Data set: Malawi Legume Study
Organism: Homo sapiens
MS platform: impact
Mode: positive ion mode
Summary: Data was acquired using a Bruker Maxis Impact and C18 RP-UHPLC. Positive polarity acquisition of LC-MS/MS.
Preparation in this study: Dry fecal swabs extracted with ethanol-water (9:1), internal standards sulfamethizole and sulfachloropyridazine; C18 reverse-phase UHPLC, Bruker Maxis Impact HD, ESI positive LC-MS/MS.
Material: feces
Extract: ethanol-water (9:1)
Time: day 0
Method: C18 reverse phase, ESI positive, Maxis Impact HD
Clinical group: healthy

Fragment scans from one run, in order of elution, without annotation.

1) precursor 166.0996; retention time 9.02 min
ProductMz|rel_int
107.062|4
124.051|3
124.087|51
125.073|5
148.085|10
149.076|3
166.098|100

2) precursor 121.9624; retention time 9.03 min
ProductMz|rel_int
100.949|2
103.955|5
121.966|100

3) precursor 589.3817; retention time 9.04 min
ProductMz|rel_int
87.046|6
184.886|7
195.971|10
226.954|6
235.964|6
337.098|8
559.555|4
587.411|9
587.496|11
587.550|100
589.377|13

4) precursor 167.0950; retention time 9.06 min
ProductMz|rel_int
84.045|14
124.087|100
125.073|9
125.088|14
167.099|27

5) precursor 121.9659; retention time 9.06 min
ProductMz|rel_int
121.087|3
121.938|4
121.965|100
122.096|20

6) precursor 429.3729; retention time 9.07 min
ProductMz|rel_int
87.985|9
90.975|14
126.065|8
151.118|9
153.093|8
158.964|10
161.095|11
161.138|8
165.091|36
166.092|8
184.888|9
191.104|14
192.111|8
205.122|13
207.143|9
219.095|9
219.136|9
226.951|52
261.076|8
294.939|8
427.306|100
429.367|78

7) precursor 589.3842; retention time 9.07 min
ProductMz|rel_int
87.044|5
158.962|4
184.888|6
261.152|6
331.941|4
338.109|5
587.468|7
587.547|100
589.387|15

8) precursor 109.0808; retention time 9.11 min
ProductMz|rel_int
88.003|62
100.510|100

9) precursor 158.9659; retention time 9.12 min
ProductMz|rel_int
85.066|9
90.977|100
99.040|8
99.081|5
117.948|7
144.087|9

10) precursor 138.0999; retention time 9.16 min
ProductMz|rel_int
79.020|4
116.972|3
121.073|10
138.103|100

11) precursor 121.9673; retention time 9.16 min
ProductMz|rel_int
80.941|3
82.060|4
83.061|3
98.954|2
107.051|3
121.966|100

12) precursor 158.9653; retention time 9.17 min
ProductMz|rel_int
90.977|100
100.057|5
114.065|4
117.958|7
118.062|4
130.977|4
158.965|5

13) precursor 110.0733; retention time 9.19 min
ProductMz|rel_int
82.048|4
83.060|5
97.010|15
106.018|6
110.071|100

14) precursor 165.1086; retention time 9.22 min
ProductMz|rel_int
82.027|6
83.062|7
84.040|7
107.062|28
108.066|5
119.969|4
122.075|6
123.082|4
124.053|6
124.087|100
125.072|12
125.090|5
131.079|5
139.122|6
147.093|5
148.088|23
149.077|6
149.094|5
151.065|6

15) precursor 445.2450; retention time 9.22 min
ProductMz|rel_int
90.975|13
104.013|11
107.967|13
109.952|11
161.062|15
169.041|9
195.971|10
231.951|10
234.094|12
239.184|12
259.031|22
263.965|17
271.159|16
297.097|10
310.951|10
337.117|14
390.174|13
399.243|10
400.238|10
403.332|12
443.120|19
443.332|100

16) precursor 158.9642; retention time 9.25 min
ProductMz|rel_int
90.977|100
119.075|4

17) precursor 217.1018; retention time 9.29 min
ProductMz|rel_int
80.949|15
82.948|5
90.976|13
108.969|3
110.060|1
134.070|1
135.067|2
149.089|2
150.103|2
152.108|2
158.963|1
160.092|4
160.136|3
174.109|2
176.118|2
176.946|1
177.112|2
199.082|1
204.833|2
215.117|2
217.105|100

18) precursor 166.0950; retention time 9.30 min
ProductMz|rel_int
83.059|4
84.045|4
124.087|86
125.081|11
148.087|7
166.097|100

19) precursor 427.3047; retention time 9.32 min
ProductMz|rel_int
82.946|9
90.977|28
132.986|7
137.057|6
147.018|7
158.965|8
184.889|7
190.896|8
216.129|10
226.947|13
236.148|12
244.845|10
249.089|9
253.146|6
268.113|6
277.140|7
312.834|8
381.047|6
381.296|6
425.279|9
425.359|7
427.301|100

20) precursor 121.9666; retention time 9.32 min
ProductMz|rel_int
82.936|3
83.060|4
121.966|100

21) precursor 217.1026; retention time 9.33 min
ProductMz|rel_int
80.948|22
82.928|4
87.976|3
90.977|9
118.067|4
120.067|3
136.051|3
136.091|3
145.057|4
148.034|3
159.055|4
160.085|4
164.997|4
174.098|3
177.089|4
188.965|5
202.102|3
215.125|3
217.105|100

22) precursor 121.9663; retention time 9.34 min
ProductMz|rel_int
90.936|3
100.987|2
116.975|2
121.966|100

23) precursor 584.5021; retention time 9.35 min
ProductMz|rel_int
123.939|8
141.073|10
182.966|8
193.083|8
195.970|36
226.957|14
234.020|13
263.959|15
279.080|11
296.988|9
321.923|10
331.926|9
386.951|10
399.946|11
415.270|8
446.717|11
467.906|8
516.000|8
566.499|8
582.372|62
582.861|34
584.508|100

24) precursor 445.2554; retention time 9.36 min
ProductMz|rel_int
101.072|8
153.087|6
175.033|6
195.972|7
205.107|7
215.086|7
219.083|8
226.952|15
231.101|6
233.022|6
237.109|6
242.919|6
255.111|6
330.167|6
331.943|9
333.109|7
342.133|6
342.208|8
387.217|6
389.170|13
443.242|16
443.335|100

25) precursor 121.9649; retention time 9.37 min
ProductMz|rel_int
83.061|4
90.051|3
100.013|4
103.954|2
121.966|100

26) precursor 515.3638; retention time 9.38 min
ProductMz|rel_int
117.093|8
117.139|9
137.059|8
147.015|8
226.954|12
238.211|8
256.268|28
263.973|10
268.018|11
294.937|8
313.036|13
317.879|12
319.127|11
323.168|10
380.964|8
453.148|8
470.319|9
494.495|20
512.508|14
513.247|9
513.535|10
515.358|100

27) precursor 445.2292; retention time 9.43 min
ProductMz|rel_int
107.966|3
168.985|3
175.001|4
179.104|3
180.061|3
187.035|4
187.088|3
216.935|4
221.112|4
253.142|3
308.841|4
315.099|7
333.113|5
389.161|6
399.132|3
399.233|7
399.937|4
404.194|4
443.220|6
443.263|7
443.339|58
445.235|100

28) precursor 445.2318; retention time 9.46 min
ProductMz|rel_int
74.998|4
80.951|3
126.026|4
181.082|4
211.095|3
226.954|3
259.040|7
268.739|4
295.144|3
307.150|3
315.101|13
316.095|3
333.096|4
334.106|3
361.019|3
389.175|7
399.174|3
399.234|5
443.217|11
443.293|10
443.334|33
445.234|100

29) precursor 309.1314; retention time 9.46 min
ProductMz|rel_int
80.947|7
90.979|7
123.075|8
125.023|10
145.106|9
158.955|8
161.113|7
165.088|7
169.052|13
173.095|10
179.067|7
179.090|7
184.894|8
197.085|9
213.979|9
222.976|8
243.115|7
250.130|8
265.095|7
307.151|35
307.187|16
309.132|100

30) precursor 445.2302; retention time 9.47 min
ProductMz|rel_int
146.057|3
177.029|5
179.070|9
184.896|4
193.021|4
194.079|4
195.971|14
205.831|3
225.153|5
256.125|3
259.041|9
287.099|5
333.108|5
369.194|4
389.171|8
390.168|5
399.234|6
404.965|4
442.297|4
443.222|4
443.335|59
445.235|100

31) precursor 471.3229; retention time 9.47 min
ProductMz|rel_int
99.074|5
195.064|6
205.085|5
221.115|4
233.028|5
235.954|6
237.097|5
239.113|5
251.080|5
251.167|4
251.238|5
283.268|4
307.127|6
317.137|6
337.101|16
380.899|5
383.131|5
401.227|6
469.248|10
469.295|6
469.387|6
471.326|100

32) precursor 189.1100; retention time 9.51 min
ProductMz|rel_int
87.982|7
104.008|7
107.061|7
109.072|7
118.068|9
125.034|9
130.020|5
131.064|8
145.949|5
147.010|20
147.050|19
148.070|6
149.081|11
159.095|7
160.114|8
170.154|7
171.064|6
171.087|6
172.084|9
173.083|10
173.108|7
189.111|100

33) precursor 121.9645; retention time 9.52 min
ProductMz|rel_int
98.948|2
103.956|2
121.966|100

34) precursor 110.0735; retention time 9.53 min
ProductMz|rel_int
88.004|16
106.015|6
110.070|100

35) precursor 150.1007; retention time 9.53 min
ProductMz|rel_int
76.874|9
80.950|36
82.947|6
91.053|21
123.088|5
135.070|11
150.101|100

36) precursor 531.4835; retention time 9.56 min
ProductMz|rel_int
82.950|8
90.978|19
123.079|9
158.964|8
190.019|6
223.128|7
226.951|99
275.903|6
282.099|7
308.208|9
314.048|7
337.106|9
353.180|6
359.069|7
365.128|7
368.951|14
395.305|8
436.941|9
463.387|7
527.272|7
529.381|13
531.484|100

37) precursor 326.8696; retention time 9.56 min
ProductMz|rel_int
80.950|7
81.069|8
87.043|12
87.977|11
90.977|100
107.970|8
123.034|7
152.969|8
158.962|22
184.988|7
186.218|8
190.016|14
190.900|20
191.006|10
191.026|9
192.004|7
218.995|9
235.033|8
255.120|8
266.231|8
269.144|10
325.163|17

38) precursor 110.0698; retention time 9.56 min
ProductMz|rel_int
82.941|4
101.900|8
110.071|100

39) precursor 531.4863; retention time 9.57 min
ProductMz|rel_int
90.978|3
130.963|3
151.080|2
158.965|4
195.963|3
226.950|16
233.051|2
234.019|2
254.129|3
310.839|3
331.949|3
336.855|3
337.106|5
347.711|3
412.206|3
455.433|2
461.222|3
507.355|3
529.357|3
529.392|2
529.420|4
531.489|100

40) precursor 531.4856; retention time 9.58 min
ProductMz|rel_int
80.946|2
90.978|5
144.076|2
158.959|3
169.962|1
193.047|2
216.944|2
218.060|1
226.952|16
235.959|2
263.951|2
284.123|1
304.278|2
326.946|2
339.185|1
362.924|3
365.135|1
454.935|3
459.561|2
507.332|2
529.376|2
531.487|100

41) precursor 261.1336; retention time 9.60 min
ProductMz|rel_int
90.980|8
126.005|6
126.028|4
137.079|5
148.009|10
148.092|9
161.062|6
172.050|7
173.113|4
173.988|6
191.010|3
192.876|5
193.993|5
195.971|5
201.142|5
219.129|6
220.165|3
233.904|6
243.104|4
261.131|100

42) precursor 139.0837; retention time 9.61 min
ProductMz|rel_int
83.059|65
93.068|47
97.077|51
99.093|100
111.065|51
116.970|70
121.042|47
122.072|70

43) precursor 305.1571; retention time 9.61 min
ProductMz|rel_int
87.978|8
90.981|9
101.068|6
105.007|10
143.078|6
147.013|11
151.007|7
168.036|11
169.033|18
170.033|25
171.995|6
190.017|18
191.010|16
220.127|6
238.949|7
239.058|9
244.139|5
258.007|22
281.896|6
303.139|9
303.176|8
305.156|100

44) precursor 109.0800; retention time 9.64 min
ProductMz|rel_int
80.941|49
97.000|100
106.015|51

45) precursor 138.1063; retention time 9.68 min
ProductMz|rel_int
98.058|100
123.080|76

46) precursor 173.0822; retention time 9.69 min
ProductMz|rel_int
106.950|5
113.072|5
130.060|19
131.064|5
173.079|100

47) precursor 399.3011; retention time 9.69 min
ProductMz|rel_int
85.028|29
122.030|29
137.057|34
147.015|38
158.075|34
158.961|56
195.966|32
204.106|32
209.085|31
216.000|38
225.745|34
226.945|50
262.261|31
283.979|59
334.842|35
338.116|63
344.994|40
352.143|34
354.232|37
397.206|100
397.260|44
397.290|82

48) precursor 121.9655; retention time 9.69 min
ProductMz|rel_int
83.060|2
95.085|2
107.078|3
108.951|2
119.132|4
121.966|100

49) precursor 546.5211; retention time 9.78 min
ProductMz|rel_int
87.044|37
149.024|24
186.060|29
190.018|23
200.103|22
226.974|22
232.981|21
235.960|42
236.197|27
242.276|24
249.102|36
264.268|100
282.207|23
282.270|40
297.939|26
328.944|28
337.105|89
365.130|24
366.004|34
419.179|24
444.976|27
546.517|76

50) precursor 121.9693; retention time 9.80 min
ProductMz|rel_int
94.058|3
99.004|3
104.010|3
105.069|3
105.104|5
121.966|100

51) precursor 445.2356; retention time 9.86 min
ProductMz|rel_int
107.964|5
124.869|5
140.976|5
172.033|4
179.068|3
183.052|4
191.013|4
195.968|6
218.178|3
243.942|6
259.038|5
269.129|4
297.090|4
315.096|5
331.944|14
333.096|4
389.171|5
399.241|6
429.250|6
443.222|5
443.328|34
445.237|100

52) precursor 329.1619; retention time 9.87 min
ProductMz|rel_int
87.976|9
90.977|31
105.004|9
124.086|9
137.058|8
148.010|8
149.071|9
158.968|9
159.039|10
162.055|8
164.152|9
187.115|9
190.904|7
194.025|9
195.960|14
207.136|19
221.080|8
256.130|7
264.964|9
309.197|10
327.139|7
329.157|100

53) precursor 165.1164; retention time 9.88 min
ProductMz|rel_int
83.061|15
107.062|7
124.087|100
125.085|12
148.085|18
149.073|6

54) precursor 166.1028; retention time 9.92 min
ProductMz|rel_int
83.059|9
84.044|5
107.060|6
123.091|8
124.087|100
125.079|7

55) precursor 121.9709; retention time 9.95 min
ProductMz|rel_int
95.061|52
103.956|100
108.940|50

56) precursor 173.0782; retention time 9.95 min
ProductMz|rel_int
101.063|8
130.061|16
173.077|100

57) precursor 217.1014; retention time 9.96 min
ProductMz|rel_int
80.947|26
82.949|2
90.977|2
124.089|3
135.069|2
153.100|2
158.077|2
172.059|2
173.106|2
175.118|2
177.112|3
182.063|2
191.125|2
198.101|3
199.127|2
200.131|2
217.104|100

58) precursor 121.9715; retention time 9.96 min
ProductMz|rel_int
80.941|85
83.059|69
98.949|69
103.952|100

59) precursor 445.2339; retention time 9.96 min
ProductMz|rel_int
90.976|8
132.988|4
133.039|5
133.059|4
162.998|4
195.971|4
233.027|5
255.006|5
263.952|8
306.936|5
308.969|4
331.914|5
374.372|6
389.168|6
399.227|13
401.244|4
441.336|5
442.388|6
443.204|6
443.233|9
443.331|55
445.238|100

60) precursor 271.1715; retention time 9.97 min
ProductMz|rel_int
123.116|10
124.086|12
134.944|12
135.001|48
135.092|12
148.084|24
149.077|27
151.085|22
189.113|21
191.096|13
203.058|23
214.095|13
226.166|18
228.060|13
230.097|14
230.141|100
231.086|11
231.138|13
232.122|16
243.106|13
253.232|13
254.122|13

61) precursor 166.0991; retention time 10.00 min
ProductMz|rel_int
83.061|7
84.048|6
107.061|5
124.087|100
125.082|12
166.098|99

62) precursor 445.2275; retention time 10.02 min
ProductMz|rel_int
83.087|7
171.034|7
171.998|8
172.054|6
172.985|8
179.071|9
190.025|8
195.970|15
213.975|8
226.952|8
239.130|7
263.964|17
285.136|8
308.219|7
315.100|15
331.952|20
387.163|7
389.173|15
399.237|25
443.232|11
443.272|23
443.333|100

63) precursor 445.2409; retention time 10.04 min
ProductMz|rel_int
109.107|4
158.964|3
179.068|8
195.933|3
195.974|4
226.937|5
241.047|4
263.958|7
275.057|4
276.993|4
315.099|6
387.180|5
389.135|3
399.241|4
400.994|3
401.232|4
405.232|4
413.231|4
443.221|4
443.270|4
443.330|28
445.235|100
